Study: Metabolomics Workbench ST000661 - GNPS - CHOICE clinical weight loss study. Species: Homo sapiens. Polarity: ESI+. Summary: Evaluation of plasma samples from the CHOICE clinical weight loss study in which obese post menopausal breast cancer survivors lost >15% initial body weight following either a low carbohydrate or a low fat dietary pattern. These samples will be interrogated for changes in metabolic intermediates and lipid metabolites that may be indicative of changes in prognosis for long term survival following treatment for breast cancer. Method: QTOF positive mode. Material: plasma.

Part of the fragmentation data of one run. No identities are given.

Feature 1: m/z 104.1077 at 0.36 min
104.109  100; 60.084  33; 58.069  27; 59.075  3

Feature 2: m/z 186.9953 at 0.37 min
112.896  100; 104.993  87; 186.995  17

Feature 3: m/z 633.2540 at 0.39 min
633.252  100; 436.974  43; 534.940  37; 354.971  28; 534.824  25; 452.949  23; 294.875  19; 338.898  18; 452.849  18; 292.868  18; 339.000  18; 414.897  14; 136.939  14; 315.154  13; 333.144  13; 550.880  12; 234.916  12; 334.892  12

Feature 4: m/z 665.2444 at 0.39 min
665.243  100; 566.948  81; 136.940  49; 566.754  49; 302.946  48; 386.998  47; 220.943  41; 318.916  39; 386.964  39; 138.939  39; 294.873  35; 206.983  31; 482.921  31; 604.928  31; 566.774  30; 468.790  30; 506.968  27; 529.209  26

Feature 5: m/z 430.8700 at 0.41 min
136.941  100; 234.918  100; 332.895  60; 430.872  8

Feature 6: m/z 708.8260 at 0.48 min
610.848  100; 136.938  85; 316.918  43; 512.874  36; 332.903  30; 176.876  26; 664.799  25; 367.183  25; 316.835  23; 234.918  20; 414.894  16; 528.850  15; 414.819  13; 332.883  6; 112.901  3

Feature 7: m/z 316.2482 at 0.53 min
316.247  100; 85.031  22; 257.176  11; 281.217  4; 256.964  3; 263.197  2; 155.143  2; 154.932  1; 60.089  1; 299.165  1; 299.218  1; 244.113  1; 85.097  1; 60.083  1; 254.981  1

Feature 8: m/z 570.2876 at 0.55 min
195.036  100; 570.287  80; 116.969  21; 134.979  2; 376.256  2

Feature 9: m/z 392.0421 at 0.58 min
376.258  100; 332.047  11; 293.186  7; 331.049  5; 308.205  5; 270.056  2

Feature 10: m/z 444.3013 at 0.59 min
376.266  100; 383.973  70; 384.106  45; 384.127  40; 444.298  38; 253.976  37; 379.267  33; 346.015  29; 295.991  18

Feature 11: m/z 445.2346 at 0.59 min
271.205  100; 445.228  73; 253.198  72; 59.064  15; 385.117  9; 157.115  8; 142.077  8; 135.137  8; 59.082  7; 157.096  6; 147.120  5; 145.103  5; 131.087  5; 173.128  3

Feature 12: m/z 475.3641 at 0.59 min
475.362  100; 376.261  80; 415.212  42; 377.254  9; 457.333  9; 100.112  8; 433.227  7; 414.212  7; 293.190  5; 415.244  4; 415.278  4; 59.066  4; 355.067  3; 179.070  3; 387.153  3; 377.283  3; 302.185  2; 195.036  2

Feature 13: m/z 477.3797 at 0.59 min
477.379  100; 376.258  28; 102.130  27; 459.329  7; 376.288  7; 102.098  6; 195.030  4; 101.072  3; 441.338  3; 460.186  2; 102.092  1

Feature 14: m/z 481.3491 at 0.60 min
195.037  100; 481.345  40; 196.040  34; 376.264  29; 116.969  27; 399.244  26; 287.145  20; 463.335  18; 445.326  13; 152.979  8; 286.148  7; 117.972  7; 421.234  6; 399.320  6; 299.141  5; 114.954  4; 201.053  4; 194.080  4

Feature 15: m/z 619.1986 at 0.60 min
619.193  100; 575.207  27; 351.073  17; 425.135  14; 559.186  2

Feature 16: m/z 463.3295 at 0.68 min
463.332  100; 376.258  93; 407.098  39; 421.923  17; 403.213  13; 287.200  13; 445.318  11; 384.968  10; 331.053  8; 445.338  8; 195.039  7; 191.107  7; 376.293  7; 444.992  6; 342.027  5; 293.187  5; 409.311  4; 399.327  4

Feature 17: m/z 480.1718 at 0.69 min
195.037  100; 116.967  18; 286.144  17; 480.174  15; 407.105  8; 383.973  5; 201.053  4; 420.943  3; 357.106  3; 463.155  3; 463.167  3; 253.983  2; 444.024  2; 152.991  2; 398.240  2

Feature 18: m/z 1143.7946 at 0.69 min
768.536  100; 393.287  97; 376.259  56; 751.507  30; 1143.786  19

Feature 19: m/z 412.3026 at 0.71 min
412.308  100; 217.022  14; 211.128  12; 218.019  10; 85.031  8; 359.293  7; 395.211  6; 288.236  2; 277.177  2; 67.062  2

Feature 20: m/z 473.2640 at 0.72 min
473.266  100; 59.063  39; 237.082  16; 195.042  14; 279.096  13; 455.318  9; 195.036  8; 59.075  5; 139.086  2

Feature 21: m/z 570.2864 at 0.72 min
195.037  100; 570.288  76; 116.969  14; 376.261  2; 134.979  2; 152.991  2

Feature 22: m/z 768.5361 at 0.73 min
376.260  100; 393.287  59; 768.537  19; 751.510  8

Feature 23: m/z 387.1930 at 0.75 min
331.132  100; 387.194  86; 175.016  38; 275.067  10; 231.078  6; 227.046  4; 370.189  4; 314.123  3; 83.051  2

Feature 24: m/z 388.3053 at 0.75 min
332.133  100; 175.016  39; 331.131  38; 388.309  31; 371.195  16; 176.018  15; 276.071  8; 315.136  6; 231.082  6; 232.082  5; 85.031  4; 111.088  3; 371.328  3; 315.121  2; 228.050  2

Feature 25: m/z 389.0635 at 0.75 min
195.036  100; 116.969  34; 371.056  17; 389.065  5; 134.980  5; 152.989  3

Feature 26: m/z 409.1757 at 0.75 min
409.176  100; 392.258  15; 308.190  4; 374.250  3; 116.968  3; 374.234  2; 195.043  1

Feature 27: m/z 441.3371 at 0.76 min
441.339  100; 423.336  30; 405.334  13; 423.311  9; 320.947  8; 298.952  7; 81.071  4

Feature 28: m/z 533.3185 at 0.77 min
533.323  100; 195.035  8; 390.984  5; 515.283  5; 277.181  5; 177.087  4; 390.967  1; 339.198  1

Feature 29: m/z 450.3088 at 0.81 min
450.307  100; 409.173  79; 394.094  14; 432.887  12; 433.164  9; 393.093  8; 59.063  6; 195.047  6; 392.253  4; 390.351  4; 347.932  4; 256.158  3; 59.075  3; 195.034  3; 116.968  2; 390.984  2; 338.028  2; 307.136  2

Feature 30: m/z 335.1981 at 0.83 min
335.199  100; 256.965  29; 148.889  12; 98.973  11; 233.982  7; 91.057  6; 317.206  4; 251.174  4

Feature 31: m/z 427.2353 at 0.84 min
427.234  100; 232.991  50; 59.065  28

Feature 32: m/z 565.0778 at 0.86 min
371.054  100; 195.036  26; 329.008  17; 310.997  7; 509.218  5; 268.951  4; 116.969  4; 353.044  2

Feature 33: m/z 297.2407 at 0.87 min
279.238  100; 297.245  75; 281.052  17; 214.953  15; 251.239  14; 235.227  12; 81.070  11; 95.087  8; 159.116  8; 237.126  6; 187.146  5; 69.070  5; 121.104  4; 116.969  4; 137.130  4; 282.202  3; 67.058  3; 261.224  3

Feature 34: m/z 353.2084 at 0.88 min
353.205  100; 293.007  75; 232.982  71; 116.972  26; 148.889  19; 250.993  13; 195.038  11; 146.868  10; 311.015  9; 148.894  6

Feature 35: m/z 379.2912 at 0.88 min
149.023  100; 59.066  30; 214.954  26; 195.031  23; 101.061  13; 261.147  12; 256.967  6; 57.077  4; 55.060  4; 361.270  4; 71.085  3; 249.093  3

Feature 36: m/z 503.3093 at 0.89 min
503.305  100; 195.034  19; 447.172  16; 217.100  11; 59.072  2

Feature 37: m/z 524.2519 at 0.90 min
451.163  100; 395.101  15; 331.130  14; 524.254  10; 433.153  9; 377.095  6; 507.228  6; 387.190  6; 339.039  3; 147.025  2

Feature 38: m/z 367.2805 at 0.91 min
331.267  100; 349.274  65; 195.033  40; 309.033  36; 197.104  24; 303.272  20; 321.273  10; 69.075  5; 59.066  4

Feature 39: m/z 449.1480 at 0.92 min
393.085  100; 337.026  68; 449.148  59; 431.023  12; 254.968  8; 260.994  6; 116.968  5; 175.019  3; 393.131  3

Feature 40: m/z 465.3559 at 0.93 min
405.159  100; 465.355  65; 349.106  64; 429.338  53; 411.335  38; 349.092  34; 401.348  19; 293.032  17; 447.360  17; 447.340  16; 59.062  13; 175.015  11; 387.321  11; 227.047  10; 331.271  7; 183.117  7; 261.219  7; 119.084  4

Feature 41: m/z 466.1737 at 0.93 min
393.085  100; 449.148  91; 337.023  42; 466.174  26; 406.160  4; 59.067  3

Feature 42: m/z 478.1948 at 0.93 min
478.198  100; 460.182  21; 450.210  21; 297.120  15; 353.185  12; 461.228  9; 373.179  8; 269.134  7; 359.171  3; 195.036  2

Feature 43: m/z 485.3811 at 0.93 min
413.346  100; 414.340  60; 383.965  58; 404.366  30; 468.377  11; 467.285  11; 432.351  10; 105.071  5

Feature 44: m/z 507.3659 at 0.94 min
507.362  100; 451.170  27; 331.131  21; 395.103  10; 195.036  9; 339.256  7; 433.157  7; 429.305  5; 255.213  4; 453.350  3; 451.196  3; 377.082  2; 223.139  2; 163.115  2; 116.968  1

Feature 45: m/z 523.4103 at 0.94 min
450.153  100; 394.091  38; 506.224  35; 338.028  19; 449.150  19; 393.085  16; 487.370  15; 523.415  15; 337.027  13; 260.991  12; 467.187  7; 393.119  4; 355.222  4; 195.039  4; 505.320  3; 450.196  3; 59.061  3

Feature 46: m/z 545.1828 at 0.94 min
489.122  100; 545.182  95; 195.035  11

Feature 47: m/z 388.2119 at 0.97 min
371.198  100; 315.138  92; 175.016  39; 388.212  35; 163.074  17; 116.967  16; 231.082  11; 259.097  10; 196.041  8; 214.945  4; 85.066  3; 195.030  2

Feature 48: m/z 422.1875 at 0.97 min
405.157  100; 349.099  63; 293.036  26; 175.014  16; 293.053  4; 349.131  3; 83.054  3; 195.030  3; 385.979  2

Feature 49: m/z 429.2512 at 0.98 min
429.254  100; 59.066  22; 371.048  12; 195.034  9; 235.064  8; 234.988  7; 385.263  6; 371.070  6; 235.082  5; 157.000  2; 329.006  2; 116.966  2; 193.020  2

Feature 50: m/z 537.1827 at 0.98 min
195.037  100; 116.968  18; 134.974  2

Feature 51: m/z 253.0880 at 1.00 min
195.036  100; 116.969  67; 59.064  40; 253.089  12; 134.978  5; 114.952  3; 152.992  2

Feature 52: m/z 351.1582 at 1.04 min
277.085  100; 193.064  33; 202.083  10; 233.055  10; 205.070  9; 259.073  7; 261.056  7; 231.076  6; 351.159  6; 149.023  5; 295.103  3; 259.088  3

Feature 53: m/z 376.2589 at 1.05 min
376.258  100; 341.271  12; 341.295  12; 335.058  6; 314.985  6; 292.208  6; 95.085  5; 315.964  3; 146.873  2

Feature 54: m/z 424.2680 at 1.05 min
407.155  100; 351.096  64; 195.034  17; 149.021  5

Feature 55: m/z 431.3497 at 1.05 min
237.083  100; 195.037  60; 116.968  28; 371.213  14; 431.354  6; 387.252  6; 387.259  5; 134.979  4; 311.186  3; 152.992  2

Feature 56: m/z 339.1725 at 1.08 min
256.965  100; 339.177  77; 283.108  56; 227.049  47; 297.991  21; 158.993  13; 274.973  11; 129.069  10; 185.132  9; 154.933  8; 197.092  7; 147.085  6; 98.982  5; 98.976  3; 57.076  3

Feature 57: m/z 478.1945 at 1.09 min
478.196  100; 460.197  47; 297.122  12; 450.213  10; 297.139  4

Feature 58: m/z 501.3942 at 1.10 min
501.388  100; 445.157  23; 360.257  13; 465.380  4; 195.035  4; 187.130  2; 466.362  2; 405.297  2; 95.085  2

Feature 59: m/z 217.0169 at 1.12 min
217.017  100; 98.976  8; 158.011  8; 74.935  4

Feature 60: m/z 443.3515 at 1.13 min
443.354  100; 424.992  17; 165.087  11; 149.098  7; 125.135  3

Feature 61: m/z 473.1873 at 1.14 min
195.035  100; 116.968  19; 279.094  8; 134.979  4; 394.947  3

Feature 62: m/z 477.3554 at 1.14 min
477.361  100; 459.341  21; 195.033  17; 459.308  12; 441.344  11; 421.118  9; 219.174  8; 378.206  5; 165.089  5; 305.033  5; 59.065  3

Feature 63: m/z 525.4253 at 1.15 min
525.418  100; 484.287  58; 59.063  13

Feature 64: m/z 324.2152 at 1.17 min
324.214  100; 149.023  83; 205.088  40; 223.117  33; 279.090  28; 265.143  27; 279.152  19; 195.035  16; 196.036  8; 57.087  4

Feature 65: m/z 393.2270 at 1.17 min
376.259  100; 149.024  37; 375.288  11; 293.182  10; 261.145  9; 357.276  8; 292.205  6; 195.035  5; 375.223  4; 198.048  3; 302.194  3; 293.204  3; 209.140  2

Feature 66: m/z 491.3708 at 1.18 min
491.372  100; 387.260  29; 195.040  28; 473.370  17; 184.072  11; 403.357  6; 117.075  5; 437.340  3; 81.071  1

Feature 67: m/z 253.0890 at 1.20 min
195.036  100; 116.968  79; 59.064  42; 253.091  8; 134.978  7; 152.990  5; 114.954  4; 88.939  3; 59.086  2

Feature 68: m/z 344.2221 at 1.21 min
344.218  100; 327.080  67; 135.043  17; 241.120  3

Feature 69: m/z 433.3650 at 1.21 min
195.033  100; 195.047  46; 371.331  42; 116.969  40; 217.017  32; 415.310  30; 415.359  30; 91.058  21; 197.135  21; 197.056  10

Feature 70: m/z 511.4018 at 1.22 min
511.405  100; 457.373  54; 494.391  50; 476.376  46; 493.387  44; 390.980  40; 327.267  19; 251.199  19; 116.970  11; 390.965  10; 157.090  3

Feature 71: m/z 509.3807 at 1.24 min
509.381  100; 491.376  28; 339.253  19; 449.179  10; 195.038  10; 431.347  10; 449.150  7; 491.344  3; 464.189  2; 438.355  2

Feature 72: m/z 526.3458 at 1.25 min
385.274  100; 508.283  26; 524.642  6; 354.278  5; 467.274  4; 311.238  3; 133.103  2; 509.384  2; 337.267  2; 131.086  2

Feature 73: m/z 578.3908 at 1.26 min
520.339  100; 184.073  23; 578.391  9; 502.327  3; 104.108  2

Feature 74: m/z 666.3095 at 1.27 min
666.307  100; 606.283  29; 367.194  18; 550.258  9; 503.178  8; 104.109  4; 547.213  3; 606.316  2
